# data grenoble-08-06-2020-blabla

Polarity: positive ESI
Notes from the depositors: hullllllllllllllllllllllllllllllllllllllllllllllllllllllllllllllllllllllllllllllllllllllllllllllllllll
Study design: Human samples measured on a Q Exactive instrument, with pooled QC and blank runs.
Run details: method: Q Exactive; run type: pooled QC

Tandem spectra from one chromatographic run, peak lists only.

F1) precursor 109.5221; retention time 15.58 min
large, >33%	87.0047
medium, 8-33%	96.0099	77.9994
small, <8%	86.0071	98.0140	96.9473	68.9943

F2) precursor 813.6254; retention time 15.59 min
large, >33%	184.0735	86.0971
medium, 8-33%	125.0001	60.0816
small, <8%	71.0737	98.9847	104.1074	185.0770

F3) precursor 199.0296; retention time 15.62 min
large, >33%	125.0028	158.0030	106.9924	176.0135
medium, 8-33%	97.0081	128.9510	78.9977	148.0187	146.9614	158.9616	130.0081
small, <8%	55.9353	176.9721	135.9456	88.9691	74.0971	153.9559	199.0296	169.9770	107.9509	72.9378	120.0240

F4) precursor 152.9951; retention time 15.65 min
large, >33%	89.0026	98.0078	112.0183
medium, 8-33%	88.0049	100.0148	111.9688	117.9598	70.9426	70.9586	97.0101	111.0206	135.9702	129.9792	101.0115	79.9972	111.9849
small, <8%	115.9646	140.9755	109.0198	118.9676	88.9690	107.0129

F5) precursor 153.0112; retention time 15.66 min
large, >33%	89.0026	98.0078	112.0183
medium, 8-33%	100.0147	111.9687	88.0049	117.9599	70.9586	70.9425	97.0101	101.0115	129.9791	135.9701	111.0207	111.9848	79.9971	109.0197	140.9756
small, <8%	115.9644	107.0130	88.9690	118.9679

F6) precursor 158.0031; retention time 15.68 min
large, >33%	125.0028	97.0081
medium, 8-33%	106.9924	78.9977	148.0186	55.9353	112.1125
small, <8%	130.0081	120.0239	128.9509	146.9614	86.0971	158.0032	72.9378	135.9454	153.9561	56.0503

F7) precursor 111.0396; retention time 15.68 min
large, >33%	88.0048	87.0046	97.0100
medium, 8-33%	99.0142	96.0099
small, <8%	72.9378	78.9994	77.9995	100.0117	106.0154	73.9383	96.9498	75.9654

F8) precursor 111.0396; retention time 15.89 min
large, >33%	88.0048	97.0101	87.0047
small, <8%	106.0153	99.0138	96.0098	78.9996	89.0026	77.9994	57.9355

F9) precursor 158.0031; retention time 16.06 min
large, >33%	125.0028	97.0082
medium, 8-33%	106.9924	78.9977	55.9353	128.9510	146.9613
small, <8%	153.9559	135.9455	72.9379	148.0187	112.1124	90.9484	125.9613	88.9690

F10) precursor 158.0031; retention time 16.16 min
large, >33%	125.0028	97.0082
medium, 8-33%	106.9924	55.9353	78.9978	128.9511	146.9615
small, <8%	153.9561	135.9455	72.9378	148.0185	112.1125	125.9614	90.9484	88.9691

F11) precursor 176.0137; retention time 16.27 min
large, >33%	125.0028
medium, 8-33%	106.9923	97.0081	176.0136	158.0030	146.9615	128.9509	55.9352
small, <8%	78.9977	153.9560	135.9453	148.0187	166.0289	88.9691	90.9482	72.9379	125.9612	130.0652	138.0341	102.0553	158.9613	130.0499

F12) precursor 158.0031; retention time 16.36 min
large, >33%	125.0028	97.0082
medium, 8-33%	106.9924	55.9353	78.9977	146.9614	128.9509
small, <8%	153.9561	135.9454	72.9379	111.9687	125.9613	90.9483	70.9425	158.0035	148.0187

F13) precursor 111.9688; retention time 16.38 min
large, >33%	89.0026	98.0078
medium, 8-33%	70.9426	88.0049	97.0101	88.9530
small, <8%	107.0128	111.9687	79.9975	77.0135	84.0814	106.9633

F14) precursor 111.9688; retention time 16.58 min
large, >33%	89.0026	98.0078
medium, 8-33%	70.9426	88.0048	88.9530	97.0101
small, <8%	107.0130	84.0814	111.9688	79.9972	77.0135	106.9633

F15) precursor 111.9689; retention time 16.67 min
large, >33%	89.0026	98.0078
medium, 8-33%	70.9426	88.0049	97.0101	88.9530
small, <8%	107.0129	111.9689	79.9974	77.0135	68.0501	84.0814

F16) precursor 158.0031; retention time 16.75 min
large, >33%	125.0028	97.0081
medium, 8-33%	106.9924	55.9352	78.9977	146.9614	128.9509
small, <8%	153.9559	111.9688	135.9454	72.9379	125.9613	90.9484	129.9790	70.9426	88.9689

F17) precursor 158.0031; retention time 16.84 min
large, >33%	125.0027	97.0081
medium, 8-33%	106.9923	55.9352	78.9977	146.9613	128.9510
small, <8%	153.9557	111.9686	135.9453	72.9378	125.9612	90.9483	129.9791	70.9425	88.9690

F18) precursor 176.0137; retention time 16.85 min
large, >33%	125.0027
medium, 8-33%	106.9923	97.0081	176.0133	146.9614	158.0028	128.9509	55.9352	153.9559	135.9453
small, <8%	78.9976	88.9690	148.0181	130.0654	90.9484	125.9611	72.9379	158.9613	107.9505	102.0554

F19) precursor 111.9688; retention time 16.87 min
large, >33%	89.0026	98.0078
medium, 8-33%	70.9426	88.9529	88.0049	97.0100	107.0129
small, <8%	77.0133	84.0815	79.9973	106.9634	111.9687	68.0501	83.0862	70.0658	86.0187	70.0294	84.0451

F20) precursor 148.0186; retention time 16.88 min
large, >33%	97.0082	148.0188	120.0236	138.0345	120.0809	92.0501	130.0079

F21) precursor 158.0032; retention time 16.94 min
large, >33%	125.0028	97.0082
medium, 8-33%	106.9924	55.9353	78.9977	146.9615	128.9510
small, <8%	153.9560	135.9455	111.9688	72.9378	70.9426	125.9612	90.9484	129.9790	88.9690	158.0033

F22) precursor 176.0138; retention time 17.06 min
large, >33%	125.0029
medium, 8-33%	106.9924	97.0082	158.0030	146.9616	176.0137	128.9510	55.9353	153.9560
small, <8%	78.9978	135.9457	125.9613	88.9692	148.0186	90.9483	158.9615	130.0651	72.9379	107.9510	166.0294

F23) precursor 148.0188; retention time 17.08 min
large, >33%	148.0187	97.0080	138.0343	130.0287	120.0445	130.0655
medium, 8-33%	53.0191	130.0089	92.0502

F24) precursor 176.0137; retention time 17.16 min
large, >33%	125.0028
medium, 8-33%	106.9924	97.0081	146.9614	158.0030	176.0135	128.9510	55.9353	153.9560
small, <8%	135.9455	78.9977	88.9690	125.9611	72.9379	130.0652	90.9482	148.0186	107.9507	158.9617	166.0292

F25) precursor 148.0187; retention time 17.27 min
large, >33%	148.0189	97.0080	120.0444	138.0345	92.0501	88.0769

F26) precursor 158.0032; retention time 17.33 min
large, >33%	125.0028	97.0082
medium, 8-33%	106.9924	78.9977	55.9353	146.9615	128.9510
small, <8%	153.9560	111.9687	135.9453	70.9426	129.9790	72.9378	125.9614	90.9483

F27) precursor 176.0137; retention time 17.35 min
large, >33%	125.0028
medium, 8-33%	106.9924	97.0082	176.0136	158.0030	146.9614	55.9353	128.9509	153.9560
small, <8%	135.9454	78.9977	125.9613	88.9691	130.0653	90.9482	72.9379	148.0184	158.9616	107.9510	89.9404

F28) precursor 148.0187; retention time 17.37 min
large, >33%	148.0188	120.0446	97.0080	130.0288	96.9522	92.0506	96.9465	120.0809

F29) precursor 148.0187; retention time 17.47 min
large, >33%	148.0190	97.0084	120.0444	130.0865	130.0287	96.9492	120.0243	138.0345

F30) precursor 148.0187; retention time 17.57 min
large, >33%	148.0188	138.0345	130.0292	120.0243	97.0083
medium, 8-33%	120.0447	120.0809

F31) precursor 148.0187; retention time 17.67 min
large, >33%	148.0186	97.0083	138.0341	130.0288	120.0239	120.0444
medium, 8-33%	120.8714

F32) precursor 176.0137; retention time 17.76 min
large, >33%	125.0028
medium, 8-33%	97.0081	106.9923	158.0029	176.0134	146.9615	128.9510	55.9353	153.9560	135.9454
small, <8%	78.9977	125.9615	148.0183	90.9485	130.0654	72.9379	88.9690	107.9509	158.9617	166.0293

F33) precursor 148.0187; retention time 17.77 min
large, >33%	148.0186	97.0082	138.0343	130.0299	120.0450	70.9873
medium, 8-33%	120.1346	74.8935

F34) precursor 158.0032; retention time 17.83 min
large, >33%	125.0028	97.0082
medium, 8-33%	106.9924	55.9353	78.9977	146.9614
small, <8%	128.9510	153.9560	72.9379	135.9455	111.9688	125.9613	88.9691	90.9483

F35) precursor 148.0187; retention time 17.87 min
large, >33%	138.0341	97.0080	148.0191	130.0288	105.0704	96.9500	56.8918	92.0501
medium, 8-33%	127.0550	51.0201

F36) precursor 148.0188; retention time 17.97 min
large, >33%	148.0185	97.0082	68.0842	92.0501	138.0340	96.9490
medium, 8-33%	120.0238
